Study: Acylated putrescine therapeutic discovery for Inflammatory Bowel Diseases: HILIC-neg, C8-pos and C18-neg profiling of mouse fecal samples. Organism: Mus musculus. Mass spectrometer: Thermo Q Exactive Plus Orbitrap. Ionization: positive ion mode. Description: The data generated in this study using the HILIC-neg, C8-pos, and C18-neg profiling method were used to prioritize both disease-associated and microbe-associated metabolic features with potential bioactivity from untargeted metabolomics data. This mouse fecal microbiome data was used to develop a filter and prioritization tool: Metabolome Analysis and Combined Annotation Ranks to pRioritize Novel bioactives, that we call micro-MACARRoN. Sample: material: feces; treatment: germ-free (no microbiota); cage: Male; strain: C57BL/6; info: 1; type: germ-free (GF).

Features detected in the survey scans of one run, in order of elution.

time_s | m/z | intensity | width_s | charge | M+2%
503 | 773.584 | 2.3e5 | 3 | - | -
503 | 867.303 | 1.7e5 | 7 | - | -
503 | 654.735 | 4.0e5 | 9 | - | -
504 | 789.588 | 2.4e5 | 8 | - | -
504 | 788.920 | 5.7e5 | 8 | - | -
504 | 801.548 | 4.3e5 | 4 | 1 | -
504 | 279.232 | 3.3e5 | 6 | - | -
504 | 654.484 | 3.0e5 | 8 | - | -
505 | 562.521 | 7.5e5 | 4 | 1 | -
505 | 584.501 | 6.0e5 | 3 | 1 | -
505 | 596.198 | 4.9e5 | 9 | 2 | -
505 | 493.421 | 3.2e5 | 3 | 1 | -
505 | 644.230 | 2.5e5 | 7 | - | -
505 | 561.448 | 1.7e5 | 5 | - | -
505 | 595.948 | 3.9e5 | 7 | 1 | -
505 | 852.293 | 2.6e5 | 6 | - | -
505 | 552.431 | 2.5e5 | 10 | 1 | -
505 | 488.467 | 2.0e5 | 3 | - | -
505 | 866.969 | 1.9e5 | 8 | - | -
505 | 727.572 | 2.4e5 | 4 | 1 | -
505 | 691.259 | 2.2e5 | 6 | - | -
506 | 702.265 | 3.0e5 | 2 | - | -
506 | 611.465 | 2.7e5 | 5 | 1 | -
506 | 720.554 | 7.7e5 | 4 | 1 | -
506 | 773.909 | 5.0e5 | 7 | 3 | -
506 | 643.728 | 4.7e5 | 7 | - | -
506 | 643.980 | 4.6e5 | 6 | - | -
506 | 789.254 | 4.5e5 | 10 | - | -
506 | 632.470 | 4.1e5 | 5 | - | -
506 | 502.316 | 3.9e5 | 2 | - | -
506 | 643.477 | 3.2e5 | 7 | - | -
506 | 770.569 | 2.9e5 | 5 | 1 | -
506 | 866.634 | 1.8e5 | 8 | - | -
506 | 810.733 | 4.5e5 | 4 | - | -
506 | 822.608 | 2.7e5 | 10 | - | -
506 | 965.617 | 2.5e5 | 5 | 1 | -
506 | 708.463 | 4.8e5 | 4 | 1 | -
506 | 837.952 | 3.3e5 | 4 | - | -
506 | 533.458 | 3.1e5 | 4 | - | -
506 | 808.604 | 2.5e5 | 3 | - | -
506 | 852.627 | 2.2e5 | 7 | - | -
506 | 680.503 | 2.1e5 | 2 | - | -
506 | 234.950 | 2.1e5 | 170 | - | -
506 | 691.007 | 2.0e5 | 4 | - | -
506 | 967.772 | 1.9e5 | 3 | 1 | -
507 | 851.959 | 2.7e5 | 6 | - | -
507 | 632.722 | 6.6e5 | 7 | - | -
507 | 546.489 | 5.9e5 | 4 | 1 | -
507 | 585.192 | 5.3e5 | 6 | 2 | -
507 | 632.973 | 5.1e5 | 6 | - | -
507 | 518.457 | 4.7e5 | 3 | 1 | -
507 | 788.585 | 4.3e5 | 9 | - | -
507 | 621.966 | 4.2e5 | 6 | - | -
507 | 760.237 | 4.2e5 | 9 | - | -
507 | 774.913 | 3.9e5 | 3 | - | -
507 | 838.286 | 2.1e5 | 4 | - | -
507 | 364.908 | 1.8e5 | 3 | - | -
507 | 562.483 | 1.6e5 | 3 | 1 | -
507 | 573.934 | 6.1e5 | 6 | 2 | -
507 | 585.443 | 4.2e5 | 7 | - | -
507 | 822.942 | 3.8e5 | 8 | - | -
507 | 572.504 | 3.7e5 | 4 | 1 | -
507 | 837.617 | 3.6e5 | 7 | - | -
507 | 811.737 | 3.0e5 | 3 | 1 | -
507 | 691.509 | 2.9e5 | 3 | - | -
508 | 774.579 | 5.6e5 | 7 | - | -
508 | 621.715 | 5.3e5 | 8 | - | -
508 | 832.715 | 2.6e5 | 3 | 1 | 25
508 | 759.903 | 8.9e5 | 9 | - | -
508 | 633.223 | 2.0e5 | 7 | - | -
508 | 828.551 | 1.8e5 | 4 | - | -
508 | 574.185 | 8.2e5 | 7 | 2 | -
508 | 764.523 | 2.8e5 | 3 | 1 | 28
508 | 759.234 | 9.1e5 | 8 | - | -
508 | 584.940 | 3.8e5 | 8 | - | -
508 | 622.217 | 2.4e5 | 5 | - | -
508 | 823.611 | 2.2e5 | 7 | - | -
508 | 680.001 | 1.9e5 | 8 | - | -
509 | 621.464 | 3.8e5 | 7 | - | -
509 | 594.509 | 3.4e5 | 4 | 1 | -
509 | 886.316 | 1.7e5 | 3 | - | -
509 | 637.402 | 2.1e5 | 3 | 2 | -
509 | 600.469 | 2.0e5 | 5 | - | -
509 | 512.504 | 1.9e5 | 5 | - | -
509 | 574.937 | 1.9e5 | 6 | - | -
509 | 823.277 | 2.5e5 | 10 | - | -
509 | 837.284 | 2.7e5 | 8 | - | -
509 | 395.367 | 1.9e5 | 8 | - | -
510 | 537.395 | 8.7e5 | 5 | 1 | -
510 | 599.467 | 4.4e5 | 3 | - | -
510 | 546.455 | 2.8e5 | 5 | 1 | -
510 | 680.252 | 2.6e5 | 6 | - | -
510 | 669.747 | 2.5e5 | 3 | - | -
510 | 854.574 | 2.4e5 | 4 | - | -
510 | 515.413 | 3.9e5 | 5 | 1 | -
510 | 668.995 | 2.1e5 | 2 | - | -
510 | 532.440 | 9.9e5 | 5 | 1 | -
510 | 865.529 | 6.2e5 | 3 | 1 | -
510 | 658.489 | 3.5e5 | 7 | - | -
510 | 658.741 | 2.1e5 | 6 | - | -
